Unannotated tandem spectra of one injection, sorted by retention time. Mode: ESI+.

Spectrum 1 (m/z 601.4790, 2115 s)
{"msms": [[224.833, 2], [226.830, 1], [229.199, 4], [230.201, 1], [242.843, 1], [349.200, 1], [380.176, 1], [381.171, 3], [382.175, 1], [429.157, 3], [430.159, 4], [431.154, 17], [432.157, 5], [433.152, 2], [598.347, 5], [599.343, 14], [599.468, 1], [601.481, 100]]}

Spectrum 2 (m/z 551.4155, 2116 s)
{"msms": [[77.005, 5], [214.890, 15], [217.163, 6], [245.194, 8], [289.220, 24], [290.224, 6], [307.231, 65], [308.234, 13], [339.233, 10], [388.208, 16], [389.216, 100], [551.417, 19]]}

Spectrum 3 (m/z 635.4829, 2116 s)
{"msms": [[101.071, 75], [102.073, 4], [102.128, 8], [211.087, 5], [226.951, 4], [229.199, 100], [230.202, 15], [231.195, 5], [309.279, 3], [366.374, 7], [367.377, 3], [551.418, 6], [569.453, 5]]}

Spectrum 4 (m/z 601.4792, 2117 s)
{"msms": [[224.833, 1], [226.830, 1], [229.199, 4], [242.844, 1], [349.199, 2], [379.173, 1], [380.179, 1], [381.172, 2], [382.174, 1], [429.155, 2], [430.159, 4], [431.154, 13], [432.157, 4], [433.152, 2], [598.348, 5], [599.342, 12], [599.466, 1], [601.481, 100]]}

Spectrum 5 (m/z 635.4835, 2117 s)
{"msms": [[59.060, 3], [101.071, 68], [102.075, 3], [102.128, 6], [211.087, 3], [229.199, 100], [230.202, 15], [231.195, 6], [366.374, 7], [551.417, 6], [569.457, 4], [573.400, 3]]}

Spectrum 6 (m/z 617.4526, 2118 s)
{"msms": [[71.085, 9], [85.101, 12], [99.118, 6], [101.072, 4], [113.133, 4], [211.087, 7], [229.199, 100], [230.202, 9], [308.916, 4], [309.278, 7], [310.915, 3], [335.257, 6], [451.036, 4], [452.408, 3], [551.417, 3], [615.449, 8], [615.494, 4], [617.456, 13]]}

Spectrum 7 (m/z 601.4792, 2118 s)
{"msms": [[224.832, 1], [229.199, 3], [349.198, 2], [380.176, 1], [381.172, 2], [429.156, 1], [430.159, 3], [431.154, 11], [432.157, 3], [433.151, 1], [533.455, 1], [598.347, 4], [599.342, 9], [599.466, 1], [601.481, 100]]}

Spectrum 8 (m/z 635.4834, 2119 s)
{"msms": [[59.060, 4], [101.071, 65], [102.128, 7], [211.087, 4], [226.953, 4], [229.199, 100], [230.202, 13], [231.197, 3], [307.232, 3], [366.374, 6], [551.415, 3], [569.456, 6], [573.397, 4]]}

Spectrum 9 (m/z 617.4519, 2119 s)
{"msms": [[71.085, 8], [85.101, 6], [117.091, 6], [211.088, 7], [229.199, 100], [230.201, 5], [309.278, 7], [354.373, 5], [396.347, 3], [452.409, 3], [615.445, 6], [615.495, 5], [615.574, 3], [617.454, 13]]}

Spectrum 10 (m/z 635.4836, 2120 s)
{"msms": [[59.060, 3], [101.071, 67], [102.128, 8], [211.088, 5], [226.953, 5], [229.199, 100], [230.202, 16], [307.233, 4], [366.374, 6], [551.416, 5], [569.456, 3], [573.397, 5]]}

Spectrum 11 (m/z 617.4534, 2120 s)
{"msms": [[71.086, 8], [85.102, 6], [97.100, 4], [101.071, 4], [117.091, 4], [211.088, 10], [229.199, 100], [230.203, 6], [277.178, 5], [309.280, 12], [389.214, 5], [396.351, 4], [447.261, 5], [449.217, 4], [551.415, 4], [615.463, 4], [615.497, 5], [617.456, 17]]}

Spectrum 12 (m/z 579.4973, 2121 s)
{"msms": [[71.086, 11], [85.101, 13], [113.133, 3], [229.199, 100], [230.203, 17], [231.195, 4], [239.019, 3], [268.978, 3], [407.205, 5], [408.209, 7], [576.398, 4]]}

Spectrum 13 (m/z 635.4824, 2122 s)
{"msms": [[59.060, 4], [85.102, 4], [101.071, 83], [102.128, 8], [211.087, 3], [226.952, 4], [229.199, 100], [230.203, 15], [231.195, 5], [366.375, 8], [551.419, 5], [573.399, 6]]}

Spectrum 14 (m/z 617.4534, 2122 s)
{"msms": [[71.085, 5], [85.101, 9], [90.975, 3], [101.071, 9], [113.133, 5], [211.089, 7], [226.952, 4], [229.199, 100], [230.202, 4], [249.182, 3], [281.248, 4], [308.917, 5], [309.278, 8], [389.214, 5], [396.350, 3], [615.443, 6], [615.491, 10], [617.458, 12]]}

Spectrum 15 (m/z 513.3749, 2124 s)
{"msms": [[71.085, 4], [90.977, 4], [101.071, 12], [263.204, 8], [344.183, 15], [345.190, 77], [346.194, 18], [347.185, 8], [392.332, 29], [393.335, 17], [394.336, 4], [406.349, 9], [407.354, 6], [449.400, 4], [473.381, 5], [475.392, 4], [511.394, 4], [513.378, 100]]}

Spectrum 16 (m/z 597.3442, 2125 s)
{"msms": [[249.186, 4], [277.180, 7], [349.200, 4], [379.173, 16], [380.177, 4], [381.171, 9], [428.148, 5], [429.156, 96], [430.158, 19], [431.154, 49], [432.157, 10], [433.151, 4], [519.478, 8], [520.482, 4], [597.344, 100]]}

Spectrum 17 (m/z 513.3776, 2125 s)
{"msms": [[101.071, 10], [263.204, 4], [344.183, 17], [345.190, 67], [346.192, 18], [347.189, 7], [392.333, 20], [393.333, 15], [406.344, 8], [407.355, 5], [434.378, 4], [448.395, 6], [471.363, 5], [473.377, 6], [474.382, 4], [510.462, 4], [511.397, 5], [513.378, 100]]}

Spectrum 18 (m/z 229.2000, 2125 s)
{"msms": [[62.929, 5], [71.087, 5], [85.043, 4], [90.977, 100], [107.951, 5], [121.966, 25], [129.969, 3], [131.962, 14], [166.989, 5], [184.100, 4]]}

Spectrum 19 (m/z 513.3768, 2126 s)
{"msms": [[101.070, 5], [263.205, 7], [344.182, 17], [345.190, 95], [346.191, 16], [347.186, 9], [392.332, 29], [393.334, 17], [406.347, 6], [407.352, 3], [434.381, 4], [471.362, 3], [473.380, 6], [511.398, 6], [513.379, 100]]}

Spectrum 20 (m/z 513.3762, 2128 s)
{"msms": [[101.071, 12], [327.180, 4], [344.182, 15], [345.190, 92], [346.193, 16], [347.186, 6], [392.332, 24], [393.337, 13], [394.338, 3], [406.347, 3], [420.363, 4], [434.379, 4], [448.396, 3], [471.361, 3], [473.381, 5], [475.393, 3], [510.459, 3], [513.378, 100]]}

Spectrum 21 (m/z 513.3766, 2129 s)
{"msms": [[101.071, 8], [295.205, 3], [327.179, 4], [344.182, 17], [345.190, 88], [346.193, 17], [347.186, 12], [392.332, 18], [393.334, 18], [420.361, 3], [434.378, 4], [443.311, 4], [448.396, 3], [473.379, 3], [511.399, 3], [513.378, 100]]}

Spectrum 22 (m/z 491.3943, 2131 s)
{"msms": [[61.011, 100], [71.086, 64], [85.101, 90], [99.116, 13], [162.128, 24], [229.199, 53], [230.202, 15], [242.155, 14], [246.222, 15], [282.187, 10], [348.271, 17], [366.280, 32], [367.281, 11], [368.297, 37], [449.381, 16], [453.374, 22], [488.364, 12], [489.411, 12]]}

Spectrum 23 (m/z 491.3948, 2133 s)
{"msms": [[61.011, 100], [71.086, 81], [85.102, 55], [99.118, 19], [190.160, 19], [218.191, 12], [229.199, 60], [230.203, 20], [242.155, 37], [282.186, 19], [348.270, 27], [349.271, 11], [357.148, 11], [366.278, 38], [367.282, 11], [368.295, 21], [448.362, 13], [453.372, 15]]}

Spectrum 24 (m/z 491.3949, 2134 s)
{"msms": [[61.011, 100], [71.085, 69], [85.101, 35], [90.978, 8], [99.117, 22], [113.132, 15], [162.128, 9], [229.199, 29], [230.202, 8], [242.154, 24], [246.222, 11], [282.184, 11], [348.268, 23], [350.285, 15], [366.280, 23], [368.296, 36], [392.331, 11], [453.374, 16]]}

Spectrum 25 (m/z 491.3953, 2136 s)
{"msms": [[57.069, 16], [61.010, 71], [71.086, 100], [85.101, 74], [99.118, 21], [101.071, 15], [162.127, 24], [229.199, 63], [242.153, 24], [247.229, 15], [282.186, 22], [350.282, 14], [366.279, 37], [367.282, 15], [368.296, 41], [369.299, 17], [449.377, 13], [453.375, 18]]}

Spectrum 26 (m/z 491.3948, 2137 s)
{"msms": [[57.070, 12], [61.010, 100], [71.086, 87], [85.101, 63], [86.105, 10], [99.117, 12], [113.133, 13], [162.128, 23], [218.192, 10], [229.200, 46], [230.202, 12], [242.155, 12], [246.221, 16], [282.186, 13], [348.270, 32], [366.281, 30], [368.296, 25], [453.375, 9]]}

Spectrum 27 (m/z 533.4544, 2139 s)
{"msms": [[61.011, 3], [71.086, 5], [85.102, 5], [229.199, 100], [230.202, 14], [362.187, 6], [363.181, 4], [533.455, 24]]}

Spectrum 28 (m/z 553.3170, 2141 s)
{"msms": [[214.890, 6], [216.942, 11], [218.940, 5], [307.231, 5], [339.234, 8], [385.130, 18], [387.127, 9], [388.208, 14], [389.216, 100], [390.219, 10], [550.630, 5], [551.465, 22], [551.633, 5], [553.318, 8]]}

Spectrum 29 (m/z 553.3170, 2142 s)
{"msms": [[214.890, 8], [216.942, 14], [218.939, 6], [307.230, 5], [339.234, 7], [385.130, 22], [386.132, 4], [387.128, 10], [388.208, 17], [389.216, 100], [390.219, 11], [550.630, 7], [551.465, 28], [551.632, 7], [553.318, 11]]}

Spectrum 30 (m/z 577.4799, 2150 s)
{"msms": [[101.071, 7], [229.200, 17], [237.023, 6], [239.000, 7], [240.995, 4], [268.979, 8], [345.189, 6], [356.232, 5], [405.209, 9], [406.214, 15], [407.209, 13], [409.132, 4], [443.311, 6], [513.377, 21], [533.459, 5], [574.403, 8], [575.411, 6], [577.481, 100]]}

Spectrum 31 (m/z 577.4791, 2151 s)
{"msms": [[71.085, 4], [101.071, 7], [229.199, 13], [237.025, 3], [238.999, 4], [268.976, 8], [270.972, 5], [345.189, 8], [405.211, 5], [406.213, 8], [407.210, 5], [443.312, 4], [513.376, 13], [514.383, 6], [533.457, 3], [574.407, 4], [575.410, 5], [577.481, 100]]}

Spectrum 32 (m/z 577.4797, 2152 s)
{"msms": [[101.071, 3], [205.010, 3], [229.199, 10], [230.203, 3], [237.023, 5], [238.999, 6], [268.977, 4], [270.972, 4], [345.190, 9], [355.228, 4], [405.210, 5], [406.210, 4], [407.214, 5], [513.379, 12], [533.459, 3], [574.402, 3], [575.406, 5], [577.482, 100]]}

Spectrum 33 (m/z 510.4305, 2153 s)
{"msms": [[101.071, 4], [263.205, 10], [344.181, 14], [345.190, 75], [346.193, 7], [392.332, 100], [393.336, 27], [394.338, 4], [406.346, 21], [407.350, 6], [420.363, 38], [421.367, 9], [434.379, 30], [435.384, 6], [448.395, 13], [449.398, 4], [477.433, 4], [478.436, 3]]}

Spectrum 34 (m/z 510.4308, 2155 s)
{"msms": [[101.073, 3], [263.205, 9], [344.182, 12], [345.190, 63], [346.193, 12], [392.332, 100], [393.335, 35], [394.340, 5], [406.348, 29], [407.352, 11], [420.363, 35], [421.366, 12], [434.378, 37], [435.382, 11], [448.394, 18], [449.401, 6], [477.433, 4], [508.488, 3]]}

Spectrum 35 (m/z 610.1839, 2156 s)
{"msms": [[73.047, 19], [221.085, 34], [239.095, 33], [267.001, 16], [270.979, 8], [281.051, 13], [285.010, 31], [286.012, 11], [287.010, 9], [299.062, 30], [300.061, 16], [301.061, 10], [309.278, 10], [355.071, 100], [356.071, 30], [357.069, 28], [400.985, 8], [608.636, 13]]}

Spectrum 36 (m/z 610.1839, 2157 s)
{"msms": [[73.047, 14], [221.085, 22], [239.095, 33], [240.099, 8], [266.999, 16], [281.051, 11], [285.010, 35], [286.010, 10], [287.006, 7], [299.062, 31], [300.061, 7], [355.071, 100], [356.071, 29], [357.069, 26], [400.986, 8], [415.039, 7], [418.993, 7], [608.632, 10]]}

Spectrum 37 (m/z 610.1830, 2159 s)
{"msms": [[73.047, 20], [149.045, 6], [221.084, 21], [222.085, 6], [239.095, 32], [240.096, 6], [267.000, 12], [281.052, 10], [285.010, 32], [299.062, 33], [300.063, 9], [344.978, 6], [355.070, 100], [356.071, 33], [357.067, 22], [415.036, 11], [418.995, 9], [608.630, 8]]}

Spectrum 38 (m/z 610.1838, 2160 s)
{"msms": [[73.047, 16], [221.085, 24], [239.096, 24], [240.097, 7], [267.000, 11], [281.051, 11], [285.011, 28], [286.011, 8], [287.010, 4], [299.062, 24], [300.063, 7], [344.979, 4], [355.070, 100], [356.072, 26], [357.069, 18], [400.984, 5], [415.039, 6], [418.994, 8]]}

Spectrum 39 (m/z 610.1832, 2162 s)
{"msms": [[73.047, 17], [149.046, 6], [221.085, 17], [222.087, 5], [239.095, 32], [240.097, 7], [267.000, 14], [281.051, 12], [285.010, 32], [286.010, 8], [287.008, 5], [299.062, 25], [300.063, 7], [355.070, 100], [356.071, 33], [357.069, 21], [415.038, 10], [418.996, 11]]}

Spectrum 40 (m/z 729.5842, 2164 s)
{"msms": [[71.086, 1], [158.965, 1], [195.136, 1], [211.090, 3], [219.164, 1], [226.954, 2], [242.923, 2], [256.962, 1], [270.978, 1], [361.187, 1], [529.384, 2], [597.405, 3], [659.536, 1], [661.538, 1], [727.521, 1], [727.589, 2], [727.652, 1], [729.586, 100]]}

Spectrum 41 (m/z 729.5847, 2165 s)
{"msms": [[81.032, 2], [89.059, 2], [102.128, 1], [157.122, 2], [211.088, 2], [226.952, 2], [250.205, 1], [270.968, 1], [339.161, 1], [361.187, 2], [525.335, 1], [528.404, 1], [529.381, 1], [563.456, 1], [597.415, 5], [686.438, 1], [727.520, 1], [729.586, 100]]}

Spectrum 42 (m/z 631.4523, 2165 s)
{"msms": [[90.977, 29], [101.071, 7], [158.964, 5], [211.087, 6], [226.952, 42], [238.997, 6], [301.211, 7], [309.279, 10], [352.321, 7], [366.373, 23], [465.213, 13], [471.379, 9], [497.298, 6], [563.465, 100], [564.470, 50], [565.472, 7], [629.508, 6], [631.455, 5]]}

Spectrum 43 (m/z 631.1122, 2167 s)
{"msms": [[90.977, 10], [101.071, 3], [211.086, 3], [226.952, 24], [283.263, 5], [294.938, 4], [465.217, 4], [497.300, 3], [563.466, 100], [564.470, 41], [565.476, 6], [628.526, 5], [628.582, 3], [629.452, 3], [629.512, 7], [631.114, 40]]}

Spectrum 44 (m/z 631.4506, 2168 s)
{"msms": [[88.077, 6], [90.977, 17], [226.952, 55], [229.198, 5], [283.267, 6], [309.282, 10], [352.321, 5], [366.374, 17], [427.349, 5], [465.214, 5], [471.383, 6], [563.465, 100], [564.469, 46], [565.477, 7], [569.456, 5], [629.477, 5], [629.509, 4], [631.459, 9]]}

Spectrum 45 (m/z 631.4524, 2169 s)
{"msms": [[90.976, 33], [101.071, 11], [211.088, 5], [226.951, 40], [229.199, 4], [301.212, 5], [319.226, 4], [330.247, 5], [366.373, 15], [367.375, 7], [465.213, 10], [471.383, 11], [489.357, 4], [563.465, 100], [564.469, 35], [565.473, 8], [629.507, 4], [631.452, 9]]}

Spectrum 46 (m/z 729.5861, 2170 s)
{"msms": [[71.085, 1], [85.102, 1], [89.061, 2], [101.071, 3], [117.092, 1], [158.961, 1], [201.116, 1], [211.087, 3], [226.952, 4], [279.154, 1], [361.186, 1], [379.156, 1], [591.493, 1], [597.415, 4], [598.418, 3], [686.438, 2], [727.515, 3], [729.586, 100]]}

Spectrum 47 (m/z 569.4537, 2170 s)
{"msms": [[90.977, 21], [101.070, 16], [158.964, 19], [187.041, 12], [195.100, 8], [226.951, 76], [235.135, 6], [237.022, 21], [309.278, 49], [310.282, 6], [355.229, 15], [404.204, 6], [405.211, 81], [406.215, 10], [533.455, 12], [567.435, 12], [567.571, 9], [569.453, 100]]}

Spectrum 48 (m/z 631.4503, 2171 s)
{"msms": [[88.076, 4], [90.976, 24], [101.071, 5], [158.964, 5], [211.086, 6], [226.952, 50], [301.213, 5], [309.279, 8], [366.375, 13], [367.378, 5], [465.216, 10], [471.379, 6], [563.466, 100], [564.468, 38], [565.468, 9], [569.454, 5], [628.580, 4], [629.586, 8]]}

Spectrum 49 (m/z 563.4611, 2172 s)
{"msms": [[90.976, 29], [101.071, 20], [121.101, 10], [207.103, 25], [226.951, 100], [229.199, 23], [329.032, 16], [353.249, 23], [392.217, 15], [393.206, 11], [497.304, 17], [521.384, 11], [523.395, 14], [525.410, 12], [539.450, 13], [561.395, 38], [561.471, 11], [563.466, 34]]}

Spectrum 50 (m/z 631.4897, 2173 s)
{"msms": [[90.977, 15], [211.089, 6], [226.952, 36], [269.963, 3], [283.264, 4], [294.938, 4], [309.280, 12], [366.373, 10], [367.375, 4], [415.228, 3], [465.215, 4], [471.384, 6], [563.465, 100], [564.469, 34], [565.475, 6], [569.454, 5], [629.511, 5], [631.490, 75]]}

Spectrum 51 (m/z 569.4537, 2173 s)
{"msms": [[90.977, 12], [101.071, 8], [226.952, 43], [227.952, 6], [230.986, 5], [237.022, 13], [240.153, 9], [301.208, 5], [309.280, 36], [310.283, 7], [355.228, 17], [404.204, 7], [405.210, 68], [406.215, 5], [533.454, 16], [567.447, 6], [567.569, 4], [569.454, 100]]}

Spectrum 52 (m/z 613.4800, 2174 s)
{"msms": [[73.047, 21], [221.085, 20], [239.095, 29], [240.096, 13], [241.094, 9], [281.051, 16], [285.011, 44], [286.012, 11], [287.006, 15], [299.062, 42], [300.063, 15], [301.062, 14], [355.070, 100], [356.071, 51], [357.069, 47], [358.069, 10], [611.522, 11], [613.482, 56]]}

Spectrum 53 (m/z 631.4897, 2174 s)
{"msms": [[90.976, 27], [211.090, 4], [226.952, 32], [309.281, 7], [354.337, 4], [366.373, 11], [461.400, 4], [465.213, 4], [471.384, 8], [562.397, 4], [563.465, 100], [564.469, 37], [565.469, 10], [569.459, 7], [570.456, 4], [629.480, 5], [629.511, 4], [631.492, 88]]}

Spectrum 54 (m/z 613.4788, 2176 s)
{"msms": [[73.047, 11], [221.085, 18], [239.095, 31], [240.098, 13], [266.999, 11], [281.052, 11], [285.010, 35], [286.011, 18], [287.006, 13], [299.063, 30], [300.063, 10], [344.977, 10], [355.070, 100], [356.071, 52], [357.069, 35], [358.070, 11], [611.523, 12], [613.480, 52]]}

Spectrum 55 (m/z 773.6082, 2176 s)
{"msms": [[81.031, 5], [89.060, 7], [99.080, 6], [115.075, 4], [133.086, 4], [158.963, 4], [211.089, 12], [219.161, 4], [226.952, 27], [233.078, 4], [298.972, 5], [315.177, 4], [355.070, 4], [362.926, 4], [375.239, 4], [381.080, 4], [437.187, 4], [773.614, 100]]}

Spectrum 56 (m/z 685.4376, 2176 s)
{"msms": [[89.060, 20], [90.977, 22], [101.071, 32], [207.032, 11], [226.951, 14], [239.098, 16], [242.925, 9], [355.067, 19], [359.030, 27], [429.090, 14], [533.453, 9], [563.469, 11], [615.499, 14], [616.503, 13], [617.516, 43], [618.519, 35], [620.522, 11], [685.435, 100]]}

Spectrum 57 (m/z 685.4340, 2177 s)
{"msms": [[90.977, 9], [101.071, 29], [211.087, 12], [221.086, 9], [225.043, 13], [226.952, 16], [239.095, 10], [341.018, 11], [355.069, 19], [359.028, 19], [360.029, 10], [361.027, 10], [387.083, 8], [429.089, 11], [615.497, 23], [617.510, 46], [618.519, 14], [685.435, 100]]}

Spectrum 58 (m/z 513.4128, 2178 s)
{"msms": [[106.950, 5], [345.189, 7], [378.315, 8], [392.333, 55], [393.335, 28], [394.342, 7], [406.348, 100], [407.350, 50], [408.353, 12], [420.363, 24], [421.368, 16], [434.379, 32], [435.383, 7], [448.394, 50], [449.398, 30], [450.402, 6], [475.397, 6], [513.413, 72]]}

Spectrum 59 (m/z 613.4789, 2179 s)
{"msms": [[73.047, 31], [221.085, 11], [223.065, 12], [239.096, 31], [240.096, 12], [241.096, 7], [266.999, 11], [281.053, 20], [285.010, 41], [286.011, 17], [299.063, 41], [300.063, 17], [301.061, 16], [355.070, 69], [356.072, 44], [357.070, 48], [611.526, 19], [613.481, 100]]}

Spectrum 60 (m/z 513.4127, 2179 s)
{"msms": [[106.951, 6], [345.189, 7], [378.319, 6], [392.331, 40], [393.337, 18], [406.347, 100], [407.351, 41], [408.354, 12], [420.362, 14], [421.367, 10], [434.379, 16], [435.381, 6], [448.395, 37], [449.397, 21], [450.402, 11], [473.382, 6], [477.434, 6], [513.412, 73]]}

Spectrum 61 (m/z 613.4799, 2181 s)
{"msms": [[73.047, 15], [221.085, 24], [223.064, 15], [239.095, 23], [241.092, 11], [267.001, 15], [281.051, 14], [285.010, 25], [286.010, 16], [287.009, 11], [299.062, 43], [300.063, 14], [355.071, 63], [356.070, 46], [357.068, 36], [449.221, 18], [611.523, 26], [613.481, 100]]}

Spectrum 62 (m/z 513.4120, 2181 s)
{"msms": [[101.072, 8], [106.952, 10], [345.190, 10], [392.332, 56], [393.333, 23], [406.347, 100], [407.352, 52], [408.355, 7], [420.364, 28], [421.368, 9], [434.378, 20], [435.380, 7], [448.394, 40], [449.397, 17], [450.399, 7], [473.380, 7], [510.460, 7], [513.413, 83]]}

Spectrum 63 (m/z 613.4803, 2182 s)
{"msms": [[73.047, 14], [221.084, 13], [223.064, 25], [225.043, 10], [239.096, 20], [281.053, 21], [285.010, 31], [286.011, 11], [287.009, 12], [299.062, 47], [300.061, 10], [355.070, 67], [356.071, 36], [357.069, 25], [358.067, 11], [449.218, 23], [611.522, 24], [613.481, 100]]}

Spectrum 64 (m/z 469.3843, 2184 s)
{"msms": [[58.064, 3], [69.070, 4], [71.085, 4], [90.976, 3], [132.986, 2], [158.964, 3], [212.237, 14], [213.240, 2], [226.253, 12], [254.283, 3], [324.363, 3], [378.411, 3], [380.426, 26], [381.430, 7], [382.432, 3], [432.418, 4], [467.431, 3], [469.386, 100]]}

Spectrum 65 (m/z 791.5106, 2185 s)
{"msms": [[59.060, 6], [60.044, 5], [87.055, 24], [90.978, 6], [101.071, 100], [102.075, 5], [129.066, 32], [158.966, 6], [226.952, 16], [495.263, 25], [496.268, 6], [551.329, 46], [552.332, 17], [607.391, 54], [608.397, 23], [609.400, 5], [663.452, 16], [664.454, 7]]}

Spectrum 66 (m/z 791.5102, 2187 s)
{"msms": [[59.061, 5], [87.055, 17], [101.071, 100], [129.066, 26], [130.160, 5], [158.964, 5], [226.952, 8], [495.267, 16], [496.273, 4], [551.329, 36], [552.332, 21], [553.335, 4], [607.392, 49], [608.396, 24], [609.398, 6], [663.455, 17], [664.459, 9], [665.460, 4]]}

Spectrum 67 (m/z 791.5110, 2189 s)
{"msms": [[59.060, 5], [60.044, 6], [83.060, 9], [87.055, 15], [101.071, 100], [129.066, 27], [226.951, 5], [495.266, 21], [496.268, 8], [551.329, 43], [552.333, 18], [553.336, 4], [589.482, 4], [607.393, 49], [608.395, 21], [609.399, 5], [663.455, 21], [664.458, 10]]}

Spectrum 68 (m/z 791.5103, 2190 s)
{"msms": [[59.060, 6], [60.044, 3], [83.060, 6], [87.055, 18], [90.977, 3], [101.071, 100], [129.066, 27], [226.952, 5], [495.267, 19], [496.270, 5], [551.330, 43], [552.332, 20], [553.334, 4], [607.392, 49], [608.395, 22], [609.398, 5], [663.454, 18], [664.458, 8]]}

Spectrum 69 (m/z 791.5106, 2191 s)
{"msms": [[59.060, 4], [60.044, 5], [83.060, 5], [87.055, 19], [101.071, 100], [102.074, 3], [129.066, 28], [226.953, 4], [495.267, 18], [496.271, 7], [551.329, 47], [552.333, 17], [553.336, 4], [607.392, 46], [608.395, 23], [609.399, 6], [663.454, 19], [664.458, 8]]}

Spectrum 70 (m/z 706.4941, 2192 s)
{"msms": [[439.204, 6], [495.267, 55], [496.270, 18], [497.275, 3], [551.329, 100], [552.332, 39], [553.335, 6], [607.392, 88], [608.396, 35], [609.399, 6], [663.454, 27], [664.458, 15]]}

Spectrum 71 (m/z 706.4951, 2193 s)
{"msms": [[439.203, 4], [495.267, 55], [496.270, 19], [551.329, 100], [552.333, 42], [553.335, 8], [607.393, 92], [608.396, 36], [609.398, 7], [663.456, 27], [664.457, 12], [665.463, 3]]}

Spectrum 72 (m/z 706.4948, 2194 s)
{"msms": [[439.203, 5], [495.266, 52], [496.271, 16], [551.329, 100], [552.333, 38], [553.335, 8], [607.392, 83], [608.396, 33], [609.399, 7], [663.454, 25], [664.457, 11]]}

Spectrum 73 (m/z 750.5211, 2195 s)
{"msms": [[87.055, 5], [88.076, 100], [89.079, 4], [495.267, 5], [551.330, 13], [552.334, 6], [607.392, 18], [608.395, 8], [663.455, 7], [664.460, 4], [685.437, 29], [686.439, 12]]}

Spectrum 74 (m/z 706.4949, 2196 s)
{"msms": [[439.203, 5], [495.267, 53], [496.269, 15], [551.329, 100], [552.332, 38], [553.337, 7], [607.392, 85], [608.395, 38], [609.400, 7], [663.455, 30], [664.458, 14], [665.461, 3]]}

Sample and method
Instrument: maXis
Run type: blank
Study: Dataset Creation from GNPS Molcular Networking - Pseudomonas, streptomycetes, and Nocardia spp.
